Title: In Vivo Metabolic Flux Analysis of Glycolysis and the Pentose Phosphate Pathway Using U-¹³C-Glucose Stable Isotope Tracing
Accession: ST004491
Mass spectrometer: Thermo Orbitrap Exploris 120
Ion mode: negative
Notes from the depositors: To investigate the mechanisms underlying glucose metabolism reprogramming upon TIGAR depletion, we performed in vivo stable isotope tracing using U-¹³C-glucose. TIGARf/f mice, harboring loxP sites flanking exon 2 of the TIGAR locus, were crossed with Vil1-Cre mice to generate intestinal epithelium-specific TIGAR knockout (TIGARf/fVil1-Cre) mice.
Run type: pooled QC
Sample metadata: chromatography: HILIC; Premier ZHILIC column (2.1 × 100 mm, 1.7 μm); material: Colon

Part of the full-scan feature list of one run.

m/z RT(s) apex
217.0353 150 3.5e5
160.0377 150 1.2e5
161.0217 150 1.1e5
224.9786 150 6.1e4
250.9758 150 4.2e4
284.9995 150 4.1e4
175.0248 150 2.5e5
212.0904 150 1.8e5
283.0026 150 1.3e5
365.0699 150 5.3e4
159.9391 150 2.0e5
240.8707 151 4.1e4
201.1245 151 7.6e4
160.0615 151 6.4e4
167.8344 151 4.8e4
216.8537 151 3.9e4
163.8403 152 1.6e5
165.8373 152 1.4e5
213.9263 152 5.9e4
167.9393 152 5.3e4
210.0442 152 9.9e4
304.9789 152 5.5e4
187.8848 152 5.2e4
211.9291 153 1.7e5
393.9627 153 9.6e4
288.8988 153 6.1e4
289.8967 153 5.6e4
283.0783 153 5.6e4
283.0285 153 4.8e4
392.9648 154 4.0e4
294.9933 154 3.2e5
229.9298 154 9.0e4
359.0146 154 7.3e4
194.0684 154 5.1e4
228.9447 154 4.7e4
306.9606 154 4.7e4
251.0036 154 4.7e4
232.9931 154 4.1e4
172.8304 155 2.4e5
174.8288 155 1.0e5
293.9971 155 7.3e4
210.9312 155 5.9e4
170.8332 155 3.9e5
168.8363 155 2.5e5
211.9193 155 1.1e5
296.0735 155 7.3e4
192.9587 155 4.4e4
233.0780 156 3.3e5
269.0546 156 1.9e5
271.9405 156 1.2e5
376.9872 156 5.9e4
337.0403 156 1.1e5
252.0184 156 4.4e4
184.0102 156 3.9e4
157.0871 157 3.9e4
150.0421 158 1.6e5
363.0932 158 1.4e5
399.0227 158 8.4e4
244.8963 158 5.7e4
364.0867 158 1.7e5
267.9430 158 1.3e5
152.9988 158 9.0e4
269.9380 158 6.8e4
326.9935 158 6.5e4
342.9677 158 3.9e4
153.0017 159 4.1e5
202.0788 159 2.8e5
268.9408 159 2.6e5
201.0709 159 1.0e5
233.9928 159 1.0e5
380.0613 159 8.6e4
249.9703 159 8.1e4
173.9842 159 6.3e4
236.9917 159 5.4e4
398.0251 159 4.7e4
176.9811 159 4.3e4
235.9894 159 4.0e4
201.0880 159 2.2e5
180.0416 159 5.1e4
355.1180 159 4.8e4
169.0178 160 7.5e4
204.0877 160 5.4e4
383.1671 160 1.0e5
220.0826 160 1.6e5
371.1493 160 1.6e5
369.1333 160 1.0e5
245.9713 160 8.3e4
318.0507 160 7.8e4
309.1191 160 7.4e4
381.1514 160 6.4e4
210.0257 160 3.9e4
160.0616 161 1.4e5
302.0731 161 1.2e5
242.0646 161 1.2e5
336.0234 161 6.2e4
285.0939 161 5.9e4
343.1121 161 4.7e4
395.0626 161 3.9e4
272.1252 161 2.9e5
337.0213 161 2.3e5
243.9761 161 2.0e5
244.9737 161 1.9e5
306.0329 161 1.5e5
331.0944 161 1.2e5
161.0218 161 1.1e5
160.0377 161 1.1e5
324.0056 161 1.1e5
215.0231 161 1.0e5
265.9796 161 8.9e4
156.0666 161 8.4e4
282.9930 161 7.7e4
186.0408 161 5.4e4
379.0851 161 5.4e4
333.0061 161 5.3e4
250.9761 161 4.2e4
326.0720 161 4.1e4
325.0035 162 3.3e5
263.9845 162 2.2e5
389.9888 162 2.1e5
319.0766 162 9.6e4
283.9073 162 8.3e4
347.0685 162 6.9e4
391.1028 162 6.2e4
335.0510 162 5.0e4
285.9051 162 4.4e4
276.9147 162 3.6e5
345.0957 162 3.4e5
205.0717 162 3.3e5
264.9822 162 2.0e5
230.0468 162 1.9e5
288.9324 162 1.5e5
240.9380 162 1.5e5
220.9295 162 1.0e5
290.9295 162 9.1e4
382.1531 162 3.9e4
290.0554 163 2.4e5
300.9591 163 1.1e5
226.0124 163 8.4e4
208.9858 163 6.9e4
312.9769 163 6.5e4
281.9107 163 6.0e4
187.1088 163 4.8e4
206.0023 163 4.6e4
280.9085 163 4.5e4
242.9349 163 4.5e4
296.0081 163 2.1e5
252.0184 163 1.7e5
234.0077 163 5.0e4
292.0523 163 4.5e4
151.0613 164 4.0e5
265.1479 164 3.2e5
160.9355 164 3.1e5
196.9943 164 6.3e4
325.1843 164 6.1e4
339.1999 164 5.7e4
217.1193 164 5.0e4
276.9827 164 5.0e4
269.0667 164 2.8e5
159.9391 164 1.5e5
172.9580 164 9.5e4
238.9128 164 8.2e4
288.8987 164 4.3e4
161.9358 164 4.2e4
176.8260 164 4.1e4
240.8708 164 3.9e4
343.0370 164 3.9e4
168.8363 165 3.0e5
174.8287 165 1.2e5
195.9058 165 8.5e4
187.8848 165 5.0e4
165.0769 165 4.9e4
267.9999 165 4.5e4
204.9652 166 3.4e5
294.9931 166 1.3e5
347.9747 166 5.6e4
260.0574 166 4.9e4
290.9450 166 4.5e4
274.9844 166 3.9e4
214.7831 166 3.7e5
212.7857 166 1.9e5
248.0823 166 1.0e5
300.0090 166 9.9e4
293.9953 166 8.1e4
249.9891 166 6.7e4
220.7760 166 5.6e4
322.8617 166 4.5e4
270.9459 167 2.9e5
260.7304 167 2.7e5
258.7328 167 2.4e5
209.7874 167 1.8e5
262.7282 167 1.7e5
218.7783 167 1.7e5
180.8422 167 1.5e5
178.8441 167 1.4e5
161.0217 167 1.1e5
160.0377 167 1.1e5
302.0067 167 9.2e4
256.7351 167 8.8e4
211.7846 167 8.3e4
253.7371 167 8.2e4
